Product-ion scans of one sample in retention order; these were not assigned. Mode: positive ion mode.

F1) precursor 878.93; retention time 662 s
832.1365	2.4
833.4625	8.9
834.4603	4.3
855.4018	25.3
855.9105	19.9
856.4048	19.4
856.9047	9.7
863.4188	3.9
870.4111	3.6
871.4000	3.7
878.9215	100.0

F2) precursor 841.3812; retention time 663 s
133.0851	0.8
155.0058	0.6
165.8090	0.7
188.0011	0.7
234.8493	0.8
272.1715	0.9
297.0156	0.8
377.2697	1.0
446.2165	1.0
831.9136	1.4
832.3759	2.2
832.8796	4.1
833.3673	1.4
834.3718	5.0
835.3754	1.8
841.3859	100.0

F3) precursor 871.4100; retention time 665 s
133.0860	5.9
144.8250	4.2
164.0082	5.1
190.7887	5.3
227.0327	5.8
246.0739	5.6
305.7421	5.7
538.5508	7.6
572.1842	7.2
851.3931	13.2
853.4257	27.7
855.3951	16.6
862.4090	66.8
862.9047	83.2
863.4055	43.6
863.9069	15.5
864.4101	58.5
864.9086	28.0
869.4103	8.4
871.4006	100.0

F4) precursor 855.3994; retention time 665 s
284.1721	2.8
714.8198	5.1
738.4447	2.1
800.4028	8.0
835.3995	2.6
839.3770	2.9
841.3967	2.7
841.8996	2.2
847.3947	13.8
847.8881	13.9
848.3935	100.0
848.8961	92.8
849.3964	62.1
849.8945	28.5
850.3973	17.8
855.4050	29.7

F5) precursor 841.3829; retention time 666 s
133.0862	0.8
196.9180	0.9
204.0651	1.4
258.0975	1.1
265.7698	1.3
492.1697	1.7
662.3554	1.8
710.4764	1.7
769.8317	1.5
783.8400	1.9
796.5137	4.4
798.5189	2.3
833.8792	2.5
841.3841	100.0

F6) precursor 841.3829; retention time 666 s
178.1239	0.9
267.1326	1.4
270.0844	1.0
282.1510	1.1
375.3651	1.3
378.2446	1.2
751.8618	1.6
783.3407	2.7
783.8436	2.9
796.5048	2.7
798.5338	2.8
832.8699	2.8
833.8667	2.3
834.3788	2.4
841.3850	100.0

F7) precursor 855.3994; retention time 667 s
204.0658	2.5
253.1034	2.3
253.8152	2.1
256.7772	2.5
267.1328	10.8
393.2486	3.0
492.1731	4.5
535.4020	2.7
800.4055	16.0
835.3926	4.2
847.8824	6.2
848.3947	100.0
848.8955	98.2
849.3949	67.3
849.8953	35.2
850.3946	12.4

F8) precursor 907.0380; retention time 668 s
175.8280	19.6
205.1888	20.5
267.1344	23.6
270.1812	93.1
341.2194	94.9
426.3075	100.0
454.3013	51.9
492.1764	35.6
652.1179	28.0
657.7599	26.0
680.3871	35.9
680.8901	99.9
905.5018	40.3

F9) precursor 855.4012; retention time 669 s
130.8499	3.9
147.9420	3.7
204.0649	12.5
209.9331	4.5
248.1117	6.3
267.1339	29.6
268.1331	6.1
314.1411	7.5
484.9595	5.6
492.1735	25.7
800.4066	37.8
801.4054	10.4
843.4529	6.4
848.3954	48.9
848.8959	100.0
849.3962	68.5
849.8897	40.3
850.3899	11.5
851.3981	8.9

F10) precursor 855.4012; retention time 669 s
147.0436	1.1
177.1112	1.1
204.0657	1.9
267.1331	5.6
273.1603	2.4
279.7875	1.2
492.1718	3.1
496.1914	1.5
800.4022	7.3
846.8930	2.6
847.3880	7.8
847.8873	6.9
848.3953	41.1
848.8950	28.9
849.3977	18.8
849.9040	7.1
855.4019	100.0

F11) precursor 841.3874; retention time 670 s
147.0438	8.5
204.0648	27.8
210.1122	9.6
211.1799	5.8
227.0247	4.0
239.1747	17.8
240.1780	6.7
267.1328	56.6
268.1368	6.6
370.2689	10.1
373.1393	5.4
459.0333	5.3
796.5095	27.8
797.5179	19.9
798.5443	5.5
830.9330	8.0
839.4209	5.9
841.3848	100.0

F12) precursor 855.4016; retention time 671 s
122.8327	1.0
133.0849	0.8
147.0439	1.1
160.1331	1.3
204.0657	1.3
227.1746	1.8
267.1329	6.4
273.1591	6.1
382.4019	1.1
388.2234	1.7
396.8545	1.3
489.3050	14.6
492.1714	2.3
600.7245	1.6
847.3911	2.6
847.8829	11.8
848.3911	19.3
848.8932	11.3
849.3915	7.0
849.8981	2.7
855.4007	100.0

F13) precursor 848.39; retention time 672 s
831.4490	5.7
846.4636	100.0

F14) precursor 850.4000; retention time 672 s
204.0635	2.5
267.1316	8.5
381.1613	11.0
385.1435	4.1
489.2971	7.5
618.9333	2.2
620.3226	2.6
831.4476	31.4
832.4349	11.3
839.3712	2.9
841.3638	2.2
848.3856	43.6
848.4364	39.7
848.8958	100.0
850.4107	97.1

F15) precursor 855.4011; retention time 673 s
160.1323	1.3
199.1793	1.2
204.0651	1.9
227.1751	4.4
242.2599	0.9
245.1647	5.5
267.1335	7.1
273.1583	15.2
274.1620	2.0
386.2964	1.3
388.2229	2.4
489.3047	7.9
492.1696	1.5
846.3842	1.5
847.3874	2.1
847.8978	1.9
848.3835	10.0
848.8925	6.1
849.3878	3.9
855.4014	100.0

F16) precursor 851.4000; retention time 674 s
204.0654	3.0
267.1334	10.5
326.1713	2.4
381.1626	2.9
439.2559	4.4
457.2664	12.4
492.1775	4.2
595.8408	2.4
620.3320	4.4
687.9375	2.6
831.4351	8.3
832.4398	4.4
833.4413	4.0
849.3977	100.0
851.4022	53.5

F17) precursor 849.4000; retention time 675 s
267.1336	3.7
489.1672	2.9
831.4480	9.4
832.4431	3.7
847.4672	100.0
847.8894	4.0
849.3975	85.4

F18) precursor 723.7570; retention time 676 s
147.0442	2.5
255.1114	2.7
267.1324	4.1
417.8076	2.6
480.6582	2.8
489.1647	100.0
489.6661	55.6
490.1678	24.6
490.6688	3.2
506.3235	2.4
557.0841	2.3

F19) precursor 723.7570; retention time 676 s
147.0443	4.2
150.1085	3.5
255.1126	5.8
267.1344	5.9
441.7706	3.3
489.1642	100.0
489.6662	64.3
490.1682	29.2
490.6700	4.7
508.1397	4.7
517.5901	3.8
708.4719	31.7

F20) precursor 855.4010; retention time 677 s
144.1022	1.1
147.0437	1.3
160.1333	1.4
199.1800	1.1
204.0651	4.6
210.1124	2.1
227.1750	4.4
245.1644	12.2
248.1151	0.9
267.1334	11.0
268.1353	1.3
273.1589	44.0
301.3448	1.0
386.2990	1.5
388.2213	13.2
492.1754	1.3
846.8898	2.3
847.3909	2.0
847.8950	1.5
848.3889	6.9
855.4014	100.0

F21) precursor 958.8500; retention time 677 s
147.0438	5.7
204.0648	14.5
205.0692	4.6
210.1127	8.6
267.1330	39.8
268.1370	17.1
470.1923	5.3
471.1946	4.7
489.1642	46.2
489.6660	28.9
490.1654	11.5
492.1729	100.0
493.1798	2.3
913.5625	7.7
914.5678	2.0
943.3368	2.6

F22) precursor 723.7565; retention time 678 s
201.8108	3.1
244.7575	2.8
267.1326	4.0
456.9052	3.8
480.1606	4.4
489.1645	100.0
489.6679	48.5
490.1685	21.5
491.1617	5.4
708.4764	40.4

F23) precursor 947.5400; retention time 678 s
205.0667	4.0
210.1108	5.5
227.9018	4.8
267.1330	10.2
455.0630	6.4
492.1709	12.0
578.3355	6.2
686.3915	7.7
849.4013	100.0
850.4030	72.6
851.3995	33.9
852.3968	9.8
867.3921	9.8
901.4515	8.9
903.5475	26.7
904.0560	52.3
904.5569	51.2
905.0556	47.4
905.5607	10.7
925.5596	9.0
926.0533	11.7
926.5494	9.8
927.0521	12.5
945.3393	42.5

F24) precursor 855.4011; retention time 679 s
136.0743	0.9
147.0434	0.9
203.1581	1.1
203.9663	1.1
204.0647	2.0
227.1750	3.2
245.1640	2.0
267.1332	4.9
273.1592	9.1
386.2976	1.4
388.2166	1.8
492.1675	1.5
825.3611	2.0
847.3915	4.5
848.3841	1.9
848.8730	1.5
855.4003	100.0

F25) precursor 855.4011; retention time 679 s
146.8174	1.4
147.0430	2.2
198.1246	1.5
204.0648	2.6
227.1745	2.0
231.9192	1.4
245.1629	3.8
260.0949	1.6
267.1331	10.2
273.1587	9.1
275.8720	1.8
388.2209	3.0
832.8994	3.1
848.3931	4.8
855.4017	100.0

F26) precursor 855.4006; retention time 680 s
147.0439	7.1
179.8193	4.5
199.2131	4.2
204.0652	14.6
210.1109	5.9
227.9612	4.8
245.1646	11.1
267.1332	47.7
273.1594	24.8
393.2595	7.1
489.3123	6.8
492.1734	10.9
855.4023	100.0

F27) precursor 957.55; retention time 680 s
148.0101	3.4
185.2130	3.7
204.0650	8.7
267.1327	22.3
422.9774	5.5
487.2492	5.8
489.3040	54.1
492.1723	100.0
493.1765	21.5
747.9550	7.1
849.4062	21.0
912.5557	62.9
913.0600	10.5
913.5646	57.1
914.0697	12.2
914.5695	10.7
957.5445	9.7

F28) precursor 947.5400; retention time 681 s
166.9981	2.2
204.0651	2.3
290.8010	2.7
433.4285	3.3
492.1717	3.0
573.3030	4.1
604.8782	3.0
686.3870	14.7
849.4042	100.0
850.4039	55.7
851.4059	29.5
852.3922	4.4
867.3959	5.5
897.0127	5.1
903.5634	26.4
904.0604	27.1
904.5621	32.8
905.0560	23.8
905.5610	6.3
925.5404	4.8
945.3424	35.1

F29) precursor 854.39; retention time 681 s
221.2294	11.8
267.1324	12.7
374.7339	14.2
426.4671	16.1
852.4244	31.9
854.3833	100.0

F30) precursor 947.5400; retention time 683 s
542.7427	3.3
716.7508	4.5
849.4022	100.0
850.4075	63.7
851.4036	24.1
867.3960	4.3
903.0598	5.2
903.5606	33.0
904.0615	28.4
904.5583	40.1
905.0577	36.9
905.5571	11.6
925.5430	3.6
926.5507	12.9
927.0578	6.7
945.3388	51.6

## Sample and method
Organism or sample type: Theonella swinhoei
Acquired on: Q Exactive
Study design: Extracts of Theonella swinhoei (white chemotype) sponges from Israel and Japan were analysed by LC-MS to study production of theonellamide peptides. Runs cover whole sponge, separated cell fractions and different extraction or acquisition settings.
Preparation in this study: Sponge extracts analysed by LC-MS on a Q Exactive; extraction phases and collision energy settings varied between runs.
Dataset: Theonella swinhoei (white chemotype)
MassIVE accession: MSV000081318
